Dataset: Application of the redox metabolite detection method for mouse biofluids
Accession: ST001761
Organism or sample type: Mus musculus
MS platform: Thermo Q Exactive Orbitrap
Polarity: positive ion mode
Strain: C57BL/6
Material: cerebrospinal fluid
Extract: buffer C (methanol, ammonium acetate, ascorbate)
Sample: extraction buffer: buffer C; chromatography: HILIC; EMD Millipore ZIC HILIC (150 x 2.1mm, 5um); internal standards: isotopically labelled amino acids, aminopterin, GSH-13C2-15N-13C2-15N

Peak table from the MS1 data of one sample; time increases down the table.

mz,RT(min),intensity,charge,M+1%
400.243,2.37,1.4e5,-,-
249.134,2.37,1.2e5,-,-
230.174,2.37,6.1e4,-,-
354.123,2.37,4.9e4,-,-
422.383,2.37,4.9e4,-,-
101.060,2.37,4.6e4,-,-
286.117,2.37,4.5e4,-,-
825.770,2.37,4.3e4,-,-
759.219,2.37,3.9e4,-,-
241.133,2.40,9.3e4,-,-
252.122,2.40,6.8e4,-,-
230.140,2.40,5.6e4,-,-
107.070,2.40,4.8e4,-,-
355.116,2.40,4.5e4,-,-
251.084,2.40,4.3e4,-,-
136.076,2.40,3.2e4,-,-
378.357,2.42,6.5e4,-,-
452.394,2.42,6.3e4,-,-
288.099,2.42,6.1e4,-,-
397.115,2.42,5.5e4,-,-
219.057,2.42,5.4e4,-,-
533.386,2.42,4.6e4,-,-
242.283,2.42,3.9e4,-,-
305.303,2.42,3.6e4,-,-
283.139,2.45,1.4e5,-,-
174.149,2.45,1.4e5,-,-
279.089,2.45,1.2e5,-,-
398.128,2.45,1.2e5,-,-
395.147,2.45,1.1e5,-,-
365.095,2.45,1.0e5,-,-
223.052,2.45,8.7e4,-,-
237.097,2.45,6.8e4,-,-
401.247,2.45,5.0e4,-,-
200.164,2.45,5.0e4,-,-
153.091,2.45,4.9e4,-,-
260.064,2.45,4.8e4,-,-
158.117,2.45,4.4e4,-,-
225.196,2.45,3.3e4,-,-
307.238,2.45,3.2e4,-,-
265.110,2.47,1.0e5,-,-
341.097,2.47,1.0e5,-,-
323.087,2.47,9.8e4,-,-
341.170,2.47,9.3e4,-,-
261.086,2.47,7.8e4,-,-
227.102,2.47,7.6e4,-,-
117.102,2.47,6.0e4,-,-
181.035,2.47,5.9e4,-,-
278.113,2.47,5.7e4,-,-
326.377,2.47,5.2e4,-,-
234.185,2.47,4.8e4,-,-
616.478,2.47,3.5e4,-,-
760.217,2.47,3.3e4,-,-
559.044,2.50,7.8e4,-,-
482.992,2.50,5.6e4,-,-
160.181,2.50,4.3e4,-,-
121.040,2.50,3.8e4,-,-
312.155,2.50,3.4e4,-,-
211.180,2.52,1.3e5,-,-
238.112,2.52,1.0e5,-,-
226.099,2.52,8.4e4,-,-
242.093,2.52,8.0e4,-,-
270.315,2.52,6.2e4,-,-
295.237,2.55,1.1e5,-,-
177.046,2.55,8.9e4,-,-
288.118,2.55,7.5e4,-,-
209.073,2.55,6.6e4,-,-
142.086,2.55,3.7e4,-,-
118.068,2.55,3.6e4,-,-
205.041,2.57,6.5e4,-,-
197.054,2.57,5.8e4,-,-
177.112,2.60,9.4e4,-,-
221.101,2.60,8.3e4,-,-
250.118,2.60,7.2e4,-,-
133.086,2.60,5.3e4,-,-
270.108,2.60,5.1e4,-,-
345.129,2.60,4.4e4,-,-
143.039,2.60,4.1e4,-,-
230.175,2.60,3.5e4,-,-
308.279,2.60,3.5e4,-,-
314.147,2.60,3.2e4,-,-
305.011,2.62,9.6e4,-,-
222.109,2.62,7.7e4,-,-
139.087,2.62,3.8e4,-,-
252.078,2.62,3.6e4,-,-
139.112,2.62,3.4e4,-,-
156.102,2.62,2.7e4,-,-
221.099,2.65,1.0e5,-,-
379.105,2.65,4.9e4,-,-
185.128,2.65,4.0e4,-,-
253.081,2.65,3.4e4,-,-
238.089,2.67,8.5e4,-,-
325.131,2.67,6.0e4,-,-
124.076,2.67,4.3e4,-,-
273.123,2.67,3.6e4,-,-
221.096,2.67,2.8e4,-,-
181.026,2.70,1.2e5,-,-
251.094,2.70,4.5e4,-,-
236.059,2.70,3.7e4,-,-
759.220,2.70,3.2e4,-,-
294.122,2.70,2.8e4,-,-
289.273,2.70,2.8e4,-,-
825.771,2.72,4.4e4,-,-
740.674,2.72,2.9e4,-,-
269.159,2.75,5.7e4,-,-
476.321,2.75,5.0e4,-,-
158.117,2.75,4.4e4,-,-
237.169,2.75,4.2e4,-,-
296.242,2.75,4.1e4,-,-
233.174,2.75,3.5e4,-,-
186.185,2.75,3.4e4,-,-
131.118,2.75,3.4e4,-,-
241.059,2.75,3.1e4,-,-
280.175,2.75,3.1e4,-,-
657.584,2.75,3.1e4,-,-
319.284,2.75,3.0e4,-,-
297.108,2.77,1.3e5,-,-
138.091,2.77,6.9e4,-,-
428.129,2.77,6.4e4,-,-
293.222,2.77,5.3e4,-,-
408.368,2.77,4.7e4,-,-
322.103,2.77,4.3e4,-,-
370.431,2.77,3.7e4,-,-
169.086,2.77,3.5e4,-,-
865.801,2.77,2.7e4,-,-
309.217,2.80,6.7e4,-,-
510.311,2.80,3.3e4,-,-
766.689,2.80,3.2e4,-,-
127.050,2.83,3.0e4,-,-
198.112,2.83,2.7e4,-,-
223.092,2.85,7.6e4,-,-
116.016,2.85,6.1e4,-,-
612.181,2.85,3.6e4,-,-
155.118,2.88,1.2e5,-,-
301.040,2.88,6.4e4,-,-
155.154,2.88,3.9e4,-,-
795.724,2.88,3.6e4,-,-
422.383,2.88,3.3e4,-,-
236.128,2.88,3.3e4,-,-
846.751,2.88,3.3e4,-,-
227.175,2.88,3.2e4,-,-
217.107,2.88,2.9e4,-,-
686.200,2.88,2.8e4,-,-
685.615,2.88,2.7e4,-,-
310.221,2.88,2.5e4,-,-
124.063,2.90,1.4e5,-,-
267.206,2.90,1.3e5,-,-
227.066,2.90,9.3e4,-,-
190.144,2.90,3.9e4,-,-
186.095,2.90,3.4e4,-,-
171.076,2.90,3.4e4,-,-
340.113,2.90,3.1e4,-,-
185.201,2.90,2.9e4,-,-
142.086,2.90,2.9e4,-,-
314.147,2.90,2.7e4,-,-
832.238,2.90,2.5e4,-,-
287.152,2.93,4.0e4,-,-
336.165,2.93,3.4e4,-,-
74.098,2.95,1.4e5,-,-
283.092,2.95,7.0e4,-,-
164.067,2.95,3.3e4,-,-
278.268,2.95,3.3e4,-,-
301.066,2.95,2.8e4,-,-
115.075,2.95,2.7e4,-,-
197.128,2.95,2.5e4,-,-
242.284,2.98,3.3e4,-,-
125.107,2.98,3.0e4,-,-
116.071,2.98,2.8e4,-,-
156.065,3.00,1.2e5,-,-
311.115,3.00,4.6e4,-,-
74.060,3.00,4.0e4,-,-
244.932,3.00,3.7e4,-,-
291.252,3.00,3.4e4,-,-
252.159,3.00,3.1e4,-,-
154.097,3.00,2.3e4,-,-
355.097,3.03,7.0e4,-,-
196.060,3.03,6.2e4,-,-
176.055,3.03,4.4e4,-,-
111.055,3.03,3.8e4,-,-
265.070,3.05,7.3e4,-,-
334.113,3.05,4.2e4,-,-
168.138,3.05,3.1e4,-,-
289.055,3.08,5.4e4,-,-
253.179,3.08,3.7e4,-,-
239.128,3.08,2.6e4,-,-
205.137,3.08,2.5e4,-,-
208.154,3.10,1.0e5,-,-
271.092,3.10,4.7e4,-,-
103.955,3.10,4.3e4,-,-
128.051,3.10,3.5e4,-,-
96.044,3.10,2.5e4,-,-
415.042,3.13,1.1e5,-,-
358.979,3.13,6.0e4,-,-
360.977,3.13,5.0e4,-,-
346.076,3.13,4.4e4,-,-
220.071,3.13,3.9e4,-,-
151.012,3.13,3.4e4,-,-
79.021,3.13,3.2e4,-,-
327.118,3.15,1.4e5,-,-
279.206,3.15,8.7e4,-,-
149.013,3.15,7.4e4,-,-
188.128,3.15,4.9e4,-,-
118.086,3.15,4.2e4,-,-
233.915,3.15,2.9e4,-,-
135.080,3.15,2.8e4,-,-
473.102,3.15,2.7e4,-,-
142.123,3.18,6.6e4,-,-
409.145,3.18,3.9e4,-,-
125.096,3.18,3.9e4,-,-
234.917,3.18,3.5e4,-,-
301.150,3.18,3.0e4,-,-
198.112,3.18,3.0e4,-,-
124.112,3.18,2.8e4,-,-
333.300,3.18,2.6e4,-,-
143.118,3.18,2.2e4,-,-
276.071,3.20,4.8e4,-,-
97.991,3.20,3.6e4,-,-
216.050,3.20,2.9e4,-,-
142.086,3.20,2.7e4,-,-
127.050,3.20,2.5e4,-,-
139.075,3.20,2.5e4,-,-
170.117,3.23,8.7e4,-,-
455.178,3.23,8.2e4,-,-
242.102,3.23,6.1e4,-,-
614.482,3.23,4.3e4,-,-
244.118,3.23,3.2e4,-,-
797.740,3.23,2.8e4,-,-
144.927,3.25,8.3e4,-,-
233.185,3.25,5.3e4,-,-
136.039,3.25,3.6e4,-,-
177.066,3.25,3.6e4,-,-
782.720,3.25,2.6e4,-,-
265.190,3.28,8.2e4,-,-
251.175,3.28,6.8e4,-,-
417.040,3.28,4.5e4,-,-
340.113,3.28,3.7e4,-,-
197.092,3.28,2.5e4,-,-
151.087,3.28,2.2e4,-,-
286.117,3.30,3.2e4,-,-
141.051,3.30,2.8e4,-,-
335.084,3.33,7.9e4,-,-
268.175,3.33,6.3e4,-,-
400.305,3.33,4.7e4,-,-
279.180,3.33,3.0e4,-,-
179.103,3.33,2.8e4,-,-
657.584,3.33,2.8e4,-,-
339.179,3.33,2.7e4,-,-
162.076,3.35,5.0e4,-,-
141.066,3.35,4.8e4,-,-
281.134,3.35,3.7e4,-,-
821.740,3.35,3.5e4,-,-
273.119,3.35,3.2e4,-,-
417.376,3.35,3.0e4,-,-
612.181,3.35,2.9e4,-,-
300.169,3.35,2.4e4,-,-
250.093,3.38,7.2e4,-,-
144.065,3.38,5.3e4,-,-
520.436,3.38,5.1e4,-,-
422.337,3.38,3.9e4,-,-
218.066,3.38,2.9e4,-,-
280.162,3.38,2.8e4,-,-
184.108,3.40,6.2e4,-,-
201.087,3.40,3.1e4,-,-
185.117,3.40,2.5e4,-,-
178.122,3.43,1.4e5,-,-
436.096,3.43,9.2e4,-,-
188.079,3.43,6.4e4,-,-
459.171,3.43,5.6e4,-,-
865.802,3.43,3.5e4,-,-
354.123,3.43,3.4e4,-,-
332.999,3.43,2.7e4,-,-
356.221,3.43,2.7e4,-,-
148.097,3.43,2.6e4,-,-
277.237,3.43,2.1e4,-,-
187.071,3.45,7.3e4,-,-
97.076,3.45,5.1e4,-,-
227.064,3.45,3.4e4,-,-
177.055,3.45,3.2e4,-,-
234.134,3.45,3.0e4,-,-
369.092,3.45,2.9e4,-,-
173.092,3.48,6.5e4,-,-
164.067,3.48,5.5e4,-,-
116.071,3.48,5.2e4,-,-
211.169,3.48,2.9e4,-,-
397.087,3.48,2.7e4,-,-
224.185,3.48,2.2e4,-,-
205.082,3.50,8.2e4,-,-
270.060,3.50,7.4e4,-,-
138.055,3.50,3.8e4,-,-
277.139,3.50,3.1e4,-,-
846.751,3.50,3.0e4,-,-
278.269,3.50,2.8e4,-,-
710.627,3.50,2.7e4,-,-
217.107,3.50,2.4e4,-,-
187.108,3.53,6.7e4,-,-
570.456,3.53,6.0e4,-,-
171.185,3.53,5.3e4,-,-
329.097,3.53,4.7e4,-,-
929.833,3.53,4.5e4,-,-
489.359,3.53,4.1e4,-,-
204.123,3.53,3.2e4,-,-
685.202,3.53,3.0e4,-,-
835.755,3.53,2.5e4,-,-
120.089,3.53,2.5e4,-,-
214.071,3.55,3.7e4,-,-
205.137,3.55,2.7e4,-,-
140.082,3.55,2.5e4,-,-
452.394,3.58,4.1e4,-,-
125.096,3.58,3.0e4,-,-
293.195,3.58,2.8e4,-,-
493.408,3.60,5.6e4,-,-
229.235,3.60,4.1e4,-,-
782.720,3.60,2.8e4,-,-
275.087,3.60,2.7e4,-,-
853.801,3.63,3.6e4,-,-
118.086,3.63,3.4e4,-,-
685.615,3.63,3.4e4,-,-
792.705,3.63,3.2e4,-,-
226.097,3.63,2.9e4,-,-
144.175,3.63,2.9e4,-,-
111.055,3.65,3.7e4,-,-
654.565,3.65,3.6e4,-,-
616.477,3.65,3.4e4,-,-
100.039,3.65,3.3e4,-,-
115.112,3.65,3.1e4,-,-
510.311,3.65,3.1e4,-,-
185.083,3.65,3.1e4,-,-
795.724,3.65,3.0e4,-,-
657.584,3.65,2.3e4,-,-
302.051,3.68,8.5e4,-,-
169.061,3.68,6.7e4,-,-
810.752,3.68,5.1e4,-,-
875.786,3.68,4.7e4,-,-
197.128,3.68,3.8e4,-,-
178.035,3.68,3.6e4,-,-
121.076,3.68,3.4e4,-,-
109.101,3.68,3.2e4,-,-
496.420,3.68,2.8e4,-,-
410.186,3.68,2.8e4,-,-
112.039,3.68,2.6e4,-,-
183.102,3.68,2.6e4,-,-
321.129,3.68,2.5e4,-,-
346.310,3.68,2.4e4,-,-
347.108,3.71,7.4e4,-,-
546.463,3.71,5.9e4,-,-
556.441,3.71,4.2e4,-,-
357.282,3.71,4.1e4,-,-
381.090,3.71,3.7e4,-,-
186.089,3.71,3.7e4,-,-
139.087,3.71,3.7e4,-,-
280.104,3.71,3.2e4,-,-
809.740,3.71,2.9e4,-,-
124.039,3.71,2.8e4,-,-
156.102,3.71,2.8e4,-,-
892.829,3.71,2.6e4,-,-
333.299,3.71,2.4e4,-,-
286.103,3.73,1.2e5,-,-
766.689,3.73,4.0e4,-,-
362.210,3.73,3.2e4,-,-
355.284,3.73,3.0e4,-,-
386.018,3.73,2.8e4,-,-
242.284,3.73,2.7e4,-,-
341.097,3.76,5.3e4,-,-
196.060,3.76,4.9e4,-,-
123.117,3.76,4.2e4,-,-
209.102,3.76,3.1e4,-,-
143.040,3.76,3.0e4,-,-
740.674,3.78,4.3e4,-,-
837.770,3.78,4.3e4,-,-
99.055,3.78,4.2e4,-,-
501.002,3.78,3.9e4,-,-
241.059,3.78,3.2e4,-,-
141.091,3.78,3.1e4,-,-
285.108,3.78,3.1e4,-,-
79.021,3.78,2.5e4,-,-
135.080,3.78,2.5e4,-,-
404.166,3.81,6.3e4,-,-
215.066,3.81,4.3e4,-,-
441.162,3.81,3.9e4,-,-
120.089,3.81,2.7e4,-,-
323.022,3.83,7.9e4,-,-
156.077,3.83,5.7e4,-,-
120.068,3.83,4.8e4,-,-
172.097,3.86,2.8e4,-,-
257.065,3.88,1.4e5,-,-
877.803,3.88,1.1e5,-,-
171.076,3.88,9.6e4,-,-
214.090,3.88,9.4e4,-,-
317.014,3.88,9.2e4,-,-
257.058,3.88,6.1e4,-,-
857.140,3.88,4.5e4,-,-
232.154,3.88,4.3e4,-,-
333.129,3.88,4.1e4,-,-
168.065,3.88,4.0e4,-,-
252.123,3.88,3.9e4,-,-
595.065,3.88,3.7e4,-,-
665.465,3.88,3.1e4,-,-
245.030,3.88,2.6e4,-,-
307.113,3.88,2.3e4,-,-
151.086,3.91,1.1e5,-,-
557.110,3.91,9.3e4,-,-
